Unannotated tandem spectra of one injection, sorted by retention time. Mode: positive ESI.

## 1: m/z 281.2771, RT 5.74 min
80.899: 5, 109.059: 11, 111.047: 5, 148.986: 5, 281.278: 100

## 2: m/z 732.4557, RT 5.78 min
113.055: 5, 123.077: 6, 135.081: 6, 185.961: 6, 228.960: 8, 381.291: 9
413.203: 8, 478.225: 10, 479.225: 10, 519.266: 7, 575.497: 8, 589.516: 6
689.415: 5, 732.453: 100

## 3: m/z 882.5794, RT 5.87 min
162.044: 56, 163.044: 3, 228.957: 3, 239.214: 3, 311.243: 6, 313.256: 10
334.079: 4, 380.449: 3, 519.259: 7, 549.485: 100, 550.489: 22, 551.492: 5
882.570: 3

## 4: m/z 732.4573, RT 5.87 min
167.951: 16, 185.964: 11, 230.925: 9, 299.178: 9, 300.181: 6, 313.259: 6
343.206: 5, 413.202: 8, 414.203: 6, 478.223: 5, 519.257: 8, 575.496: 7
593.517: 5, 732.457: 100

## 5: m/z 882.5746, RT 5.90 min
126.017: 6, 162.044: 65, 188.938: 4, 206.883: 4, 228.961: 5, 239.216: 5
311.245: 10, 313.255: 7, 549.486: 100, 550.487: 41, 551.494: 12, 732.468: 4
882.570: 4

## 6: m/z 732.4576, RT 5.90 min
163.980: 4, 167.947: 6, 185.965: 5, 228.957: 6, 299.184: 4, 381.283: 11
413.196: 6, 435.187: 5, 478.221: 8, 575.500: 4, 593.517: 5, 732.460: 100

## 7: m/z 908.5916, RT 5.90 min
140.036: 4, 162.045: 46, 194.974: 20, 311.244: 14, 339.279: 7, 356.060: 22
357.063: 10, 575.502: 100, 576.506: 50, 577.506: 16, 732.467: 13, 734.476: 6
905.539: 6, 908.598: 6

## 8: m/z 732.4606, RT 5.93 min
167.950: 14, 173.121: 5, 185.962: 6, 228.963: 5, 299.180: 5, 300.182: 5
337.266: 4, 381.281: 9, 413.200: 16, 414.201: 4, 478.223: 10, 593.509: 7
689.409: 4, 732.457: 100

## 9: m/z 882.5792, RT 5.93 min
162.045: 35, 163.049: 10, 237.203: 5, 301.197: 3, 311.241: 12, 519.287: 4
549.487: 100, 550.491: 39, 551.490: 10, 734.479: 3, 882.581: 6

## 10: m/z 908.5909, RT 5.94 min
126.012: 5, 162.044: 45, 163.046: 4, 194.977: 11, 311.240: 11, 339.271: 6
356.061: 25, 357.064: 8, 575.505: 100, 576.505: 49, 577.503: 4, 732.459: 6
905.560: 4, 908.594: 6

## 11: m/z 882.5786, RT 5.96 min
132.950: 4, 162.045: 53, 163.052: 3, 244.930: 3, 277.070: 3, 311.242: 7
313.260: 6, 547.477: 4, 549.485: 100, 550.489: 39, 551.498: 7, 732.454: 5
882.586: 5

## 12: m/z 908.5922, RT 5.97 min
162.044: 45, 163.051: 3, 194.974: 11, 311.242: 12, 339.275: 11, 356.059: 15
575.502: 100, 576.507: 36, 577.501: 6, 732.460: 7, 733.465: 3, 734.463: 3
905.555: 5, 908.591: 7

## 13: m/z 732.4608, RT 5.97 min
167.949: 8, 186.957: 7, 244.934: 7, 263.224: 5, 299.180: 8, 381.289: 12
413.202: 10, 414.221: 5, 435.187: 7, 478.226: 9, 554.004: 7, 575.496: 11
732.457: 100

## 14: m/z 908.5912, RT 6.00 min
144.028: 5, 162.044: 65, 194.974: 19, 311.242: 11, 334.069: 4, 339.279: 5
356.061: 27, 357.061: 4, 575.503: 100, 576.509: 49, 577.525: 6, 732.452: 5
743.489: 4, 908.597: 10

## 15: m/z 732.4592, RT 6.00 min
167.950: 5, 220.890: 6, 228.965: 5, 231.030: 5, 299.176: 6, 381.296: 6
413.202: 13, 414.204: 6, 435.173: 7, 456.234: 6, 478.233: 9, 479.226: 4
575.503: 11, 732.457: 100

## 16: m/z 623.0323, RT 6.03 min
331.940: 9, 351.946: 5, 373.953: 7, 393.963: 14, 413.967: 12, 415.960: 9
455.980: 15, 457.974: 5, 475.986: 12, 477.984: 33, 540.004: 82, 541.000: 10
558.014: 35, 623.031: 100

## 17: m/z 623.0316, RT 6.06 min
331.939: 9, 351.948: 8, 353.944: 6, 393.962: 18, 411.972: 6, 413.970: 11
415.963: 15, 455.979: 13, 475.987: 14, 477.986: 24, 540.004: 82, 541.008: 10
558.018: 29, 623.034: 100

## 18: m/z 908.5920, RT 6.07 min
162.044: 47, 194.976: 8, 265.233: 4, 311.240: 9, 339.274: 9, 340.277: 6
356.060: 24, 575.502: 100, 576.506: 36, 577.508: 10, 732.456: 6, 733.464: 5
905.559: 4, 908.599: 5

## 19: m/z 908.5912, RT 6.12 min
144.030: 4, 162.044: 34, 194.974: 4, 237.197: 6, 265.233: 4, 311.243: 6
339.276: 5, 356.060: 13, 575.503: 100, 576.505: 26, 577.512: 5, 744.484: 4
905.563: 4, 908.605: 4

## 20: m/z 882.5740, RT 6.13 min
144.030: 6, 162.044: 51, 311.240: 9, 313.257: 6, 549.345: 3, 549.486: 100
550.438: 3, 550.492: 41, 551.497: 11, 552.490: 4, 732.451: 3, 882.578: 9

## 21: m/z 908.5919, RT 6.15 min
144.026: 4, 162.045: 57, 194.976: 9, 237.199: 4, 265.231: 3, 311.245: 10
339.277: 12, 356.060: 19, 357.063: 5, 575.501: 100, 576.506: 35, 577.506: 8
905.560: 4, 908.584: 7

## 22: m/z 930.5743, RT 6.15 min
194.976: 41, 195.978: 5, 356.059: 100, 357.060: 10, 575.500: 4, 576.497: 4
597.477: 6, 732.461: 7, 769.502: 13, 770.508: 12, 926.573: 4, 927.535: 7
928.546: 9, 930.576: 26

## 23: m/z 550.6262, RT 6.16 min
104.950: 4, 138.874: 2, 184.860: 6, 223.040: 4, 224.857: 3, 225.021: 4
242.826: 3, 244.935: 4, 266.877: 3, 299.041: 8, 307.092: 3, 355.063: 3
363.158: 2, 550.626: 100

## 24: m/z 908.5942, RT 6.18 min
144.029: 3, 162.044: 49, 194.975: 6, 265.235: 3, 311.244: 4, 339.273: 6
356.060: 19, 575.502: 100, 576.505: 36, 577.510: 10, 706.427: 3, 732.446: 4
905.555: 4, 908.596: 7

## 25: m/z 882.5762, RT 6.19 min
144.030: 3, 162.044: 56, 203.040: 3, 311.246: 8, 313.258: 3, 502.707: 3
519.258: 3, 549.485: 100, 550.490: 48, 551.493: 5, 732.448: 4, 882.575: 6

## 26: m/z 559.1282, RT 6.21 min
184.859: 7, 223.040: 14, 225.036: 8, 226.023: 7, 228.960: 5, 284.996: 9
285.994: 8, 286.989: 10, 299.043: 10, 300.045: 8, 301.044: 16, 355.055: 5
357.054: 19, 559.129: 100

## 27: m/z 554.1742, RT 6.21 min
223.040: 100, 224.041: 17, 225.019: 47, 284.992: 50, 285.994: 11, 299.046: 93
300.047: 21, 301.042: 19, 303.008: 12, 355.058: 82, 356.056: 33, 357.057: 30
371.090: 25, 551.629: 27

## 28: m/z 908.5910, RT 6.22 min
162.045: 49, 163.050: 3, 194.976: 11, 237.196: 5, 265.232: 4, 311.240: 9
339.278: 6, 356.059: 16, 575.502: 100, 576.505: 48, 577.510: 11, 578.507: 4
905.555: 3, 908.597: 5

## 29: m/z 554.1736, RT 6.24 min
223.040: 95, 224.040: 23, 225.020: 60, 226.022: 12, 284.992: 52, 285.993: 13
299.046: 95, 300.046: 22, 355.059: 100, 356.059: 33, 357.055: 21, 359.016: 12
371.090: 15, 551.633: 26

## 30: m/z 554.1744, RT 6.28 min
223.040: 86, 224.040: 20, 225.019: 60, 226.020: 17, 284.992: 52, 285.992: 13
297.068: 13, 299.046: 95, 300.045: 32, 303.002: 20, 355.057: 100, 356.059: 51
550.628: 18, 551.632: 73

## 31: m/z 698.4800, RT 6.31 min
120.927: 14, 163.977: 21, 184.867: 3, 522.446: 31, 523.446: 13, 524.455: 4
535.473: 18, 536.471: 4, 557.453: 15, 558.454: 7, 561.489: 8, 655.432: 7
656.436: 3, 698.484: 100

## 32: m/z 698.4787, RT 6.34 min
120.927: 19, 163.976: 77, 228.961: 10, 508.468: 27, 522.444: 35, 523.459: 12
535.468: 54, 536.483: 18, 557.452: 39, 558.450: 15, 559.467: 9, 561.486: 30
655.437: 29, 698.481: 100

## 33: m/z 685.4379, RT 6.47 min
135.080: 4, 163.976: 5, 184.861: 11, 237.199: 5, 242.828: 5, 311.243: 6
519.258: 8, 520.261: 3, 521.453: 3, 543.440: 3, 547.468: 49, 548.472: 9
549.483: 13, 685.439: 100

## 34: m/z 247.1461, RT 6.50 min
80.900: 14, 124.049: 100, 148.053: 43, 184.858: 20, 189.087: 5

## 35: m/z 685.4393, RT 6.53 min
163.975: 4, 184.861: 7, 219.185: 3, 237.199: 5, 280.244: 5, 506.453: 13
507.450: 5, 519.259: 10, 547.468: 31, 548.474: 10, 549.489: 15, 682.492: 34
683.494: 14, 685.439: 100

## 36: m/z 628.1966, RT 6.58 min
167.024: 10, 223.040: 51, 224.041: 9, 225.021: 27, 284.992: 39, 297.067: 10
299.046: 67, 300.047: 14, 355.058: 100, 356.059: 40, 357.057: 20, 359.016: 25
371.091: 20, 429.084: 11

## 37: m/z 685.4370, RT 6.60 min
163.977: 4, 228.209: 4, 282.264: 8, 492.475: 27, 493.476: 6, 506.449: 9
510.490: 6, 519.258: 6, 547.470: 22, 548.473: 5, 549.484: 12, 682.488: 23
683.492: 17, 685.440: 100

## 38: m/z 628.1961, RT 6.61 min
72.997: 11, 223.040: 54, 225.020: 22, 284.992: 39, 285.992: 13, 299.046: 58
300.047: 14, 301.045: 13, 355.059: 100, 356.059: 25, 357.057: 25, 359.016: 28
371.091: 24, 429.079: 11

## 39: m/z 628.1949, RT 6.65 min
167.024: 13, 223.040: 43, 225.020: 26, 284.994: 36, 299.046: 55, 300.046: 20
303.003: 12, 355.058: 100, 356.062: 43, 357.057: 17, 359.015: 32, 371.092: 23
372.094: 10, 429.079: 10

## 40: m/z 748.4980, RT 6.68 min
104.950: 2, 160.952: 2, 185.962: 1, 220.979: 1, 413.194: 1, 492.231: 1
554.500: 1, 576.495: 40, 577.495: 7, 618.505: 1, 730.487: 4, 731.501: 2
746.475: 10, 748.498: 100

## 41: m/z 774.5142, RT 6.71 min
120.949: 1, 158.970: 1, 160.948: 1, 220.978: 1, 299.042: 1, 548.308: 1
598.472: 1, 756.504: 3, 757.506: 2, 758.508: 1, 774.514: 100

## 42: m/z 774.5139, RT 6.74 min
120.949: 1, 160.950: 1, 194.974: 1, 220.977: 1, 314.184: 1, 372.268: 1
413.261: 1, 548.324: 1, 549.479: 1, 602.511: 2, 714.483: 1, 756.504: 4
757.507: 2, 774.513: 100

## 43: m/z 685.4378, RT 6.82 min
95.040: 3, 109.060: 3, 120.928: 2, 163.977: 8, 237.200: 8, 239.215: 7
280.243: 4, 311.242: 5, 523.470: 8, 524.473: 3, 545.456: 3, 549.486: 100
643.428: 4, 685.437: 80

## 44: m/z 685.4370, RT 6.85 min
95.040: 3, 109.058: 2, 120.927: 3, 163.976: 5, 237.199: 6, 239.215: 8
280.247: 5, 311.244: 3, 313.258: 3, 523.471: 5, 545.451: 4, 549.485: 100
643.428: 3, 685.438: 82

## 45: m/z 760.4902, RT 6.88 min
167.949: 7, 185.961: 7, 299.178: 2, 327.212: 4, 413.199: 8, 414.200: 1
435.183: 1, 441.230: 3, 478.227: 7, 479.226: 2, 506.256: 3, 575.509: 2
717.448: 2, 760.490: 100

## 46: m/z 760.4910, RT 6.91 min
100.068: 3, 167.949: 6, 185.962: 3, 327.214: 3, 413.198: 6, 414.200: 2
435.180: 1, 441.233: 2, 478.226: 7, 479.235: 2, 506.259: 3, 717.446: 4
758.526: 2, 760.491: 100

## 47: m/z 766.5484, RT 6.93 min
102.084: 1, 590.513: 21, 591.517: 9, 592.514: 1, 763.499: 1, 766.549: 100

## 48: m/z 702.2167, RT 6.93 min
223.040: 53, 225.019: 17, 284.992: 29, 299.047: 60, 300.047: 15, 355.058: 100
356.058: 31, 357.058: 18, 359.017: 48, 360.019: 16, 371.092: 32, 372.092: 11
429.079: 20, 430.082: 12

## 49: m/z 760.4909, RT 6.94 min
100.071: 2, 167.948: 7, 185.962: 6, 299.180: 2, 327.213: 6, 413.198: 7
414.205: 2, 441.231: 4, 478.227: 9, 506.262: 4, 590.513: 1, 717.448: 3
758.522: 6, 760.492: 100

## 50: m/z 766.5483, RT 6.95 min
100.068: 1, 102.084: 1, 576.532: 1, 590.512: 25, 591.514: 8, 592.518: 2
632.518: 1, 763.497: 1, 766.549: 100

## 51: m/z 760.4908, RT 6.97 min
100.069: 2, 167.949: 7, 185.960: 4, 299.178: 2, 327.213: 5, 413.198: 8
441.231: 4, 456.240: 1, 478.226: 7, 479.228: 2, 506.254: 2, 717.453: 2
758.520: 18, 760.491: 100

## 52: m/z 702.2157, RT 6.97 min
167.023: 15, 223.039: 45, 225.020: 20, 284.993: 28, 299.046: 58, 300.046: 15
355.058: 100, 356.060: 35, 357.056: 14, 359.017: 41, 360.015: 14, 371.090: 31
373.076: 12, 429.082: 23

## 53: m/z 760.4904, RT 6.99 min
100.068: 2, 167.949: 6, 185.962: 5, 299.177: 3, 327.214: 5, 413.197: 6
414.204: 2, 441.230: 3, 442.238: 1, 478.225: 7, 506.258: 2, 717.443: 3
758.520: 33, 760.491: 100

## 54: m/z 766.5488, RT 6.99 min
100.069: 2, 102.085: 3, 324.312: 2, 576.535: 8, 577.533: 2, 590.512: 23
591.514: 9, 592.520: 2, 594.546: 2, 685.430: 2, 763.508: 4, 763.569: 2
764.509: 1, 766.548: 100

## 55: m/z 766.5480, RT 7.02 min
100.069: 4, 102.085: 4, 324.312: 3, 576.536: 7, 577.530: 2, 587.518: 2
590.512: 26, 591.516: 8, 594.549: 2, 685.436: 3, 763.504: 6, 763.561: 6
764.548: 2, 766.549: 100

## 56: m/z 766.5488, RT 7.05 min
100.067: 3, 102.084: 5, 576.532: 2, 587.513: 3, 590.512: 23, 591.513: 7
594.536: 2, 685.436: 6, 686.433: 2, 762.512: 2, 763.500: 5, 763.554: 9
764.559: 5, 766.549: 100

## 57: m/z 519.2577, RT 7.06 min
237.088: 2, 249.128: 2, 270.305: 1, 311.132: 1, 377.196: 1, 433.243: 1
444.377: 2, 446.389: 2, 516.431: 2, 517.312: 1, 517.384: 2, 517.435: 3
517.465: 3, 519.258: 100

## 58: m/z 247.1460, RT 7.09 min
104.950: 6, 107.018: 11, 124.049: 100, 125.049: 5, 148.052: 30, 149.060: 4

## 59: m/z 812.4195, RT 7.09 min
245.900: 47, 260.905: 18, 464.122: 46, 484.148: 31, 522.125: 23, 538.161: 34
549.487: 68, 575.500: 26, 734.475: 100, 735.478: 40, 751.361: 30, 760.491: 24
776.388: 26, 794.409: 45

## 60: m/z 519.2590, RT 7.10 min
123.002: 3, 123.079: 2, 183.032: 1, 184.859: 2, 271.093: 2, 307.133: 1
309.155: 2, 391.187: 1, 444.370: 1, 516.453: 2, 517.293: 1, 517.359: 2
517.455: 4, 519.258: 100

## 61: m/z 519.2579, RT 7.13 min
88.066: 1, 104.948: 1, 122.068: 1, 123.077: 3, 184.861: 1, 193.059: 1
277.120: 1, 444.373: 2, 445.374: 1, 516.440: 3, 517.321: 1, 517.374: 4
517.452: 4, 519.258: 100

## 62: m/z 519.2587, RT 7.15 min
123.043: 1, 123.078: 1, 184.857: 2, 196.969: 1, 233.056: 1, 235.110: 1
441.296: 1, 444.375: 1, 446.417: 1, 516.438: 2, 517.253: 1, 517.357: 3
517.453: 3, 519.258: 100

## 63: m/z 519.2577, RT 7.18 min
80.902: 1, 104.950: 1, 151.115: 1, 184.864: 2, 323.133: 1, 444.383: 1
461.253: 1, 516.358: 1, 516.440: 2, 517.290: 1, 517.374: 5, 517.457: 4
519.257: 100

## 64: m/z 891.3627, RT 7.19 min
163.977: 8, 415.133: 4, 499.187: 2, 549.480: 3, 571.471: 3, 669.449: 4
670.446: 2, 712.494: 11, 713.494: 4, 734.482: 4, 735.480: 3, 760.484: 4
772.537: 5, 891.359: 100

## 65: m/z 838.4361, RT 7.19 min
173.047: 36, 245.902: 30, 464.122: 27, 492.151: 24, 538.162: 21, 566.189: 24
575.503: 40, 576.506: 24, 760.485: 100, 761.488: 20, 772.536: 16, 792.369: 19
820.428: 31, 835.408: 38

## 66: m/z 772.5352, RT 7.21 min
194.975: 2, 223.043: 2, 284.996: 2, 297.065: 1, 299.047: 3, 355.059: 8
356.063: 2, 359.018: 3, 371.091: 2, 429.081: 2, 445.116: 1, 754.518: 3
755.531: 2, 772.536: 100

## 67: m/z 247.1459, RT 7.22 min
104.949: 8, 107.018: 7, 124.047: 100, 148.051: 20, 165.081: 12

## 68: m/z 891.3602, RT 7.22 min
163.977: 11, 197.049: 3, 415.142: 3, 571.475: 4, 669.449: 5, 712.496: 23
713.503: 9, 734.474: 12, 735.467: 8, 736.489: 4, 760.491: 5, 772.532: 27
773.535: 13, 891.360: 100

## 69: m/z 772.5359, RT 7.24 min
160.949: 1, 194.978: 1, 223.040: 3, 225.017: 1, 284.995: 2, 299.045: 5
355.059: 6, 356.061: 1, 359.018: 4, 371.092: 2, 429.080: 2, 754.526: 3
755.523: 1, 772.536: 100

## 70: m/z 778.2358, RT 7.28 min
223.040: 31, 284.991: 24, 299.047: 59, 300.047: 19, 355.058: 100, 356.060: 36
357.057: 24, 359.016: 42, 360.021: 16, 371.091: 36, 372.092: 14, 429.083: 29
774.543: 23, 776.566: 70

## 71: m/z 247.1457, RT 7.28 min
65.977: 6, 107.020: 9, 124.048: 100, 148.052: 21, 149.055: 5, 165.082: 12
166.977: 6, 184.861: 12

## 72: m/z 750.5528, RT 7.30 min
88.065: 1, 306.300: 1, 324.310: 2, 542.534: 1, 560.535: 3, 561.538: 1
574.515: 31, 575.520: 13, 576.518: 3, 577.526: 1, 578.548: 1, 616.533: 1
750.552: 100

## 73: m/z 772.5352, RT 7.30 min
167.023: 2, 223.040: 5, 225.019: 3, 299.045: 7, 355.056: 15, 356.059: 4
359.018: 7, 371.092: 4, 373.072: 2, 429.083: 3, 600.530: 10, 601.537: 3
754.522: 4, 772.534: 100

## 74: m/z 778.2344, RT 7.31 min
223.041: 12, 284.992: 8, 299.045: 17, 300.046: 5, 355.058: 26, 356.059: 13
359.016: 10, 371.089: 12, 372.092: 5, 429.085: 6, 600.533: 28, 601.535: 11
774.542: 9, 776.569: 100

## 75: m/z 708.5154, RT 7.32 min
120.927: 45, 145.965: 5, 163.977: 100, 181.990: 5, 237.199: 8, 239.215: 5
413.199: 7, 549.486: 80, 550.490: 16, 551.325: 6, 571.468: 69, 572.472: 9
607.394: 10, 669.449: 47

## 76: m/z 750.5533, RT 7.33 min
88.065: 2, 324.315: 3, 342.322: 1, 550.483: 1, 560.540: 5, 561.540: 2
574.515: 34, 575.518: 11, 576.524: 3, 577.517: 1, 578.548: 2, 685.437: 1
748.490: 1, 750.553: 100

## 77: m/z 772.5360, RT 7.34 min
160.951: 1, 223.042: 2, 284.994: 2, 299.047: 3, 355.059: 6, 359.020: 3
550.486: 1, 578.553: 3, 579.553: 2, 600.531: 9, 601.548: 2, 754.522: 4
770.489: 1, 772.535: 100

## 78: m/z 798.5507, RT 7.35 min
193.057: 6, 255.102: 5, 413.196: 7, 478.217: 4, 576.496: 8, 734.478: 76
735.479: 38, 736.484: 14, 737.484: 11, 794.580: 6, 795.435: 6, 795.576: 24
796.591: 7, 798.552: 100

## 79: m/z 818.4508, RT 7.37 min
123.003: 3, 153.107: 2, 167.950: 4, 185.959: 5, 413.204: 3, 576.501: 6
734.473: 65, 735.474: 32, 736.479: 6, 760.491: 100, 761.493: 42, 762.496: 8
763.504: 3, 816.558: 5

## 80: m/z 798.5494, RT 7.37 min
137.025: 6, 181.052: 6, 185.965: 6, 186.971: 4, 244.931: 4, 413.198: 4
576.488: 13, 577.502: 5, 734.474: 67, 735.481: 49, 736.482: 15, 795.570: 14
796.582: 10, 798.551: 100

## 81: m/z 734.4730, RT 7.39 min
120.927: 18, 163.977: 44, 167.948: 8, 185.962: 6, 301.195: 4, 413.198: 10
478.225: 8, 480.238: 4, 575.502: 36, 576.504: 5, 597.484: 38, 598.487: 8
695.464: 22, 734.473: 100

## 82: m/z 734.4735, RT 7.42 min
120.927: 19, 163.977: 48, 167.949: 8, 185.962: 5, 301.196: 4, 413.197: 9
415.213: 4, 478.224: 8, 575.501: 42, 576.504: 6, 597.484: 43, 598.487: 7
695.464: 25, 734.474: 100

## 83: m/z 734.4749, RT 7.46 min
120.927: 20, 163.977: 46, 167.949: 6, 185.961: 5, 301.195: 4, 413.198: 13
478.227: 8, 575.503: 32, 576.506: 7, 597.484: 33, 598.491: 5, 695.462: 21
696.470: 4, 734.475: 100

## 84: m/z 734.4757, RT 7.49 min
120.927: 22, 163.977: 49, 167.948: 8, 185.963: 6, 299.180: 5, 301.198: 4
413.198: 12, 478.230: 8, 575.503: 33, 576.506: 7, 597.485: 32, 598.488: 7
695.467: 23, 734.475: 100

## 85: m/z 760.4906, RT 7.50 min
100.069: 3, 124.899: 1, 167.948: 5, 185.961: 2, 299.181: 2, 327.214: 4
413.199: 5, 441.228: 4, 478.226: 8, 479.225: 3, 506.259: 3, 588.541: 2
717.450: 2, 760.492: 100

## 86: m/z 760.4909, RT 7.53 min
100.070: 1, 167.949: 8, 185.963: 4, 299.177: 2, 327.213: 4, 413.200: 5
435.178: 2, 441.232: 2, 478.226: 7, 479.228: 2, 506.260: 3, 717.448: 2
718.452: 1, 760.489: 100

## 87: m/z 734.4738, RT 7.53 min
120.928: 16, 163.976: 46, 167.947: 5, 185.963: 5, 301.197: 4, 413.197: 10
415.215: 5, 478.229: 8, 575.504: 33, 576.509: 7, 597.483: 34, 598.489: 6
695.464: 23, 734.474: 100

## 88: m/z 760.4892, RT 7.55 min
100.069: 2, 124.899: 1, 167.948: 7, 185.961: 3, 299.177: 2, 327.216: 4
413.199: 4, 414.197: 2, 441.229: 2, 478.226: 7, 479.229: 2, 717.447: 2
718.454: 1, 760.490: 100

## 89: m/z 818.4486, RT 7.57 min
153.104: 2, 167.949: 5, 185.961: 2, 369.163: 2, 413.189: 4, 506.258: 4
734.475: 60, 735.476: 25, 736.479: 10, 755.626: 2, 760.489: 100, 761.494: 36
762.493: 10, 818.440: 4

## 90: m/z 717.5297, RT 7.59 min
120.927: 11, 121.062: 6, 163.977: 16, 265.233: 8, 280.243: 7, 497.273: 6
551.493: 10, 573.473: 13, 574.476: 10, 575.502: 100, 576.505: 42, 577.508: 14
671.455: 9, 714.501: 13

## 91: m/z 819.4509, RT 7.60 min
167.949: 6, 327.211: 5, 413.196: 6, 429.265: 3, 441.230: 3, 478.226: 4
734.473: 64, 735.475: 22, 736.480: 7, 760.489: 100, 761.492: 48, 762.500: 12
816.563: 4, 819.458: 3

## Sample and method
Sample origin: Xenorhabdus hominickii
Acquired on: impact HD
Sample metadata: setting: growth temperature 28 C; medium: DSMZ medium 514; extract: water; strain: DSM 17903
Data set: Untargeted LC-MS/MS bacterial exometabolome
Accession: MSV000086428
